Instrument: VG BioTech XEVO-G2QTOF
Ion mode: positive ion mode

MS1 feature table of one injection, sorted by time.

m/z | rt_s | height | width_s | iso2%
265.150 | 202 | 1.2e2 | 5 | -
175.150 | 202 | 3.2e2 | 6 | -
191.139 | 202 | 3.1e2 | 2 | -
149.930 | 202 | 1.5e2 | 6 | -
111.044 | 203 | 1.7e2 | 4 | -
213.165 | 203 | 1.5e2 | 5 | -
372.125 | 204 | 4.0e2 | 5 | -
175.063 | 204 | 3.8e2 | 5 | -
157.050 | 204 | 3.5e2 | 5 | -
647.204 | 204 | 3.3e2 | 5 | -
1116.183 | 204 | 3.0e2 | 5 | -
517.149 | 204 | 2.0e2 | 6 | -
167.105 | 204 | 2.0e2 | 8 | -
762.096 | 206 | 3.8e2 | 6 | -
207.068 | 206 | 3.6e2 | 5 | -
709.214 | 206 | 2.9e2 | 5 | -
707.166 | 206 | 2.6e2 | 6 | -
762.128 | 206 | 1.8e2 | 7 | -
478.147 | 206 | 1.7e2 | 7 | -
137.059 | 207 | 1.4e2 | 9 | -
535.211 | 207 | 1.2e2 | 7 | -
158.004 | 207 | 3.4e2 | 6 | -
140.107 | 207 | 2.4e2 | 3 | -
415.254 | 207 | 1.3e2 | 3 | -
175.073 | 208 | 1.9e2 | 6 | -
369.187 | 208 | 1.8e2 | 5 | -
154.992 | 208 | 1.4e2 | 11 | -
708.182 | 208 | 1.3e2 | 8 | -
147.116 | 208 | 3.8e2 | 3 | -
325.069 | 208 | 3.0e2 | 6 | -
179.142 | 208 | 2.7e2 | 3 | -
535.147 | 208 | 2.5e2 | 4 | -
95.087 | 208 | 2.5e2 | 3 | -
119.085 | 208 | 1.9e2 | 3 | -
611.163 | 208 | 1.7e2 | 5 | -
141.960 | 208 | 1.3e2 | 7 | -
421.151 | 209 | 3.1e2 | 2 | -
126.091 | 209 | 3.0e2 | 3 | -
113.060 | 209 | 1.9e2 | 3 | -
427.174 | 209 | 1.5e2 | 5 | -
571.187 | 211 | 3.5e2 | 7 | -
270.010 | 211 | 1.6e2 | 7 | -
322.142 | 211 | 1.2e2 | 9 | -
463.166 | 212 | 2.6e2 | 5 | -
199.029 | 212 | 1.2e2 | 5 | -
645.146 | 214 | 2.5e2 | 4 | -
130.007 | 214 | 2.4e2 | 8 | -
191.144 | 214 | 1.9e2 | 8 | -
130.049 | 214 | 1.9e2 | 8 | -
421.142 | 214 | 1.8e2 | 5 | -
319.081 | 214 | 2.0e2 | 3 | -
359.167 | 215 | 3.8e2 | 6 | -
157.999 | 215 | 3.5e2 | 6 | -
186.957 | 215 | 3.3e2 | 8 | -
563.181 | 215 | 2.8e2 | 2 | -
173.133 | 215 | 1.8e2 | 7 | -
169.084 | 215 | 1.2e2 | 8 | -
182.985 | 215 | 1.9e2 | 7 | -
330.132 | 215 | 1.5e2 | 4 | -
421.152 | 215 | 1.6e2 | 2 | -
393.069 | 215 | 1.3e2 | 7 | -
375.142 | 216 | 2.0e2 | 2 | -
197.119 | 216 | 1.7e2 | 1 | -
518.195 | 216 | 1.5e2 | 2 | -
129.093 | 216 | 1.5e2 | 2 | -
113.964 | 216 | 1.2e2 | 6 | -
345.134 | 216 | 4.3e2 | 4 | -
401.167 | 216 | 4.2e2 | 2 | -
251.144 | 216 | 2.4e2 | 2 | -
265.107 | 216 | 2.2e2 | 3 | -
564.182 | 216 | 1.7e2 | 3 | -
522.187 | 216 | 2.4e2 | 2 | -
205.083 | 216 | 1.8e2 | 3 | -
183.102 | 216 | 1.7e2 | 2 | -
781.228 | 216 | 1.5e2 | 3 | -
563.195 | 217 | 2.7e2 | 3 | -
225.147 | 217 | 2.2e2 | 3 | -
209.156 | 217 | 1.7e2 | 3 | -
342.137 | 217 | 3.1e2 | 2 | -
504.196 | 217 | 2.3e2 | 3 | -
571.176 | 217 | 1.4e2 | 3 | -
130.007 | 217 | 2.1e2 | 7 | -
184.988 | 217 | 1.4e2 | 3 | -
133.100 | 217 | 1.2e2 | 2 | -
342.129 | 218 | 2.4e2 | 2 | -
308.093 | 218 | 1.7e2 | 3 | -
707.170 | 218 | 1.2e2 | 5 | -
493.585 | 218 | 3.2e2 | 2 | -
251.138 | 218 | 2.1e2 | 4 | -
225.166 | 219 | 1.9e2 | 2 | -
393.054 | 219 | 1.8e2 | 4 | -
169.124 | 219 | 1.8e2 | 2 | -
233.091 | 219 | 1.7e2 | 2 | -
485.601 | 219 | 1.3e2 | 6 | -
141.957 | 219 | 1.6e2 | 2 | -
449.106 | 219 | 3.1e2 | 2 | -
373.068 | 219 | 2.0e2 | 7 | -
154.990 | 219 | 1.8e2 | 9 | -
355.094 | 220 | 3.2e2 | 7 | -
493.573 | 220 | 1.5e2 | 3 | -
355.106 | 220 | 3.9e2 | 4 | -
158.001 | 220 | 3.7e2 | 6 | -
110.097 | 220 | 3.6e2 | 2 | -
182.985 | 220 | 1.7e2 | 6 | -
666.216 | 220 | 1.3e2 | 4 | -
171.992 | 221 | 1.8e2 | 5 | -
183.142 | 221 | 1.4e2 | 6 | -
233.096 | 221 | 1.2e2 | 2 | -
465.094 | 221 | 3.3e2 | 5 | -
935.214 | 221 | 1.5e2 | 5 | -
465.104 | 223 | 3.6e2 | 5 | -
172.097 | 223 | 2.3e2 | 4 | -
625.156 | 223 | 2.2e2 | 4 | -
434.207 | 223 | 2.0e2 | 4 | -
181.125 | 223 | 1.2e2 | 4 | -
202.123 | 223 | 3.9e2 | 5 | -
434.193 | 223 | 1.5e2 | 6 | -
443.220 | 224 | 1.8e2 | 3 | -
506.105 | 224 | 1.8e2 | 4 | -
251.143 | 224 | 1.5e2 | 9 | -
549.165 | 224 | 1.4e2 | 5 | -
936.249 | 224 | 1.2e2 | 5 | -
527.610 | 224 | 2.9e2 | 5 | -
391.064 | 224 | 1.9e2 | 6 | -
526.609 | 225 | 2.8e2 | 5 | -
293.096 | 225 | 1.4e2 | 9 | -
130.049 | 226 | 1.8e2 | 3 | -
242.174 | 226 | 1.3e2 | 6 | -
137.096 | 227 | 4.1e2 | 4 | -
295.100 | 227 | 2.4e2 | 5 | -
434.150 | 227 | 2.4e2 | 4 | -
153.092 | 227 | 1.2e2 | 5 | -
164.048 | 228 | 1.3e2 | 5 | -
202.955 | 228 | 1.2e2 | 5 | -
153.128 | 229 | 1.9e2 | 6 | -
181.118 | 231 | 1.4e2 | 6 | -
148.059 | 231 | 1.2e2 | 15 | -
283.057 | 231 | 2.3e2 | 5 | -
141.091 | 231 | 1.8e2 | 3 | -
511.199 | 231 | 1.5e2 | 4 | -
188.959 | 231 | 1.4e2 | 11 | -
171.996 | 232 | 2.3e2 | 7 | -
622.274 | 232 | 1.9e2 | 2 | -
518.143 | 232 | 1.9e2 | 4 | -
387.201 | 232 | 3.6e2 | 6 | -
325.072 | 232 | 2.9e2 | 5 | -
167.106 | 232 | 1.6e2 | 5 | -
169.978 | 232 | 2.8e2 | 2 | -
355.102 | 232 | 2.7e2 | 11 | -
226.148 | 232 | 2.1e2 | 2 | -
183.104 | 232 | 1.2e2 | 4 | -
573.270 | 233 | 2.4e2 | 3 | -
202.951 | 233 | 1.5e2 | 5 | -
573.277 | 233 | 3.6e2 | 3 | -
425.160 | 233 | 2.8e2 | 3 | -
184.989 | 233 | 1.2e2 | 3 | -
208.140 | 234 | 2.1e2 | 5 | -
308.090 | 234 | 1.6e2 | 4 | -
123.080 | 234 | 1.2e2 | 4 | -
574.280 | 234 | 3.2e2 | 3 | -
632.221 | 234 | 2.9e2 | 3 | -
581.202 | 234 | 1.8e2 | 5 | -
443.227 | 234 | 1.3e2 | 4 | -
407.076 | 234 | 1.3e2 | 3 | -
460.186 | 234 | 1.2e2 | 2 | -
521.245 | 235 | 1.3e2 | 5 | -
624.282 | 235 | 1.2e2 | 8 | -
449.106 | 235 | 3.6e2 | 4 | -
343.081 | 235 | 2.6e2 | 4 | -
477.195 | 235 | 2.1e2 | 5 | -
199.988 | 235 | 1.6e2 | 5 | -
429.173 | 235 | 1.5e2 | 6 | -
429.152 | 235 | 1.4e2 | 9 | -
182.079 | 236 | 1.7e2 | 6 | -
581.167 | 236 | 1.5e2 | 2 | -
156.964 | 236 | 1.2e2 | 7 | -
588.282 | 236 | 1.2e2 | 3 | -
154.991 | 236 | 2.2e2 | 8 | -
614.172 | 236 | 2.1e2 | 4 | -
649.123 | 236 | 1.9e2 | 3 | -
363.148 | 237 | 3.4e2 | 5 | -
917.269 | 237 | 1.8e2 | 5 | -
932.245 | 237 | 1.3e2 | 5 | -
163.132 | 237 | 3.9e2 | 4 | -
137.094 | 237 | 2.0e2 | 4 | -
391.153 | 237 | 1.6e2 | 4 | -
289.161 | 239 | 2.6e2 | 4 | -
235.130 | 239 | 1.6e2 | 6 | -
169.088 | 239 | 1.6e2 | 4 | -
947.289 | 239 | 1.4e2 | 5 | -
227.122 | 239 | 1.3e2 | 3 | -
184.986 | 239 | 1.2e2 | 4 | -
207.139 | 239 | 3.5e2 | 3 | -
253.145 | 239 | 2.4e2 | 6 | -
211.133 | 239 | 1.5e2 | 4 | -
141.093 | 239 | 1.2e2 | 8 | -
506.208 | 240 | 2.9e2 | 3 | -
130.007 | 240 | 2.5e2 | 9 | -
355.100 | 240 | 2.4e2 | 6 | -
227.130 | 240 | 2.0e2 | 4 | -
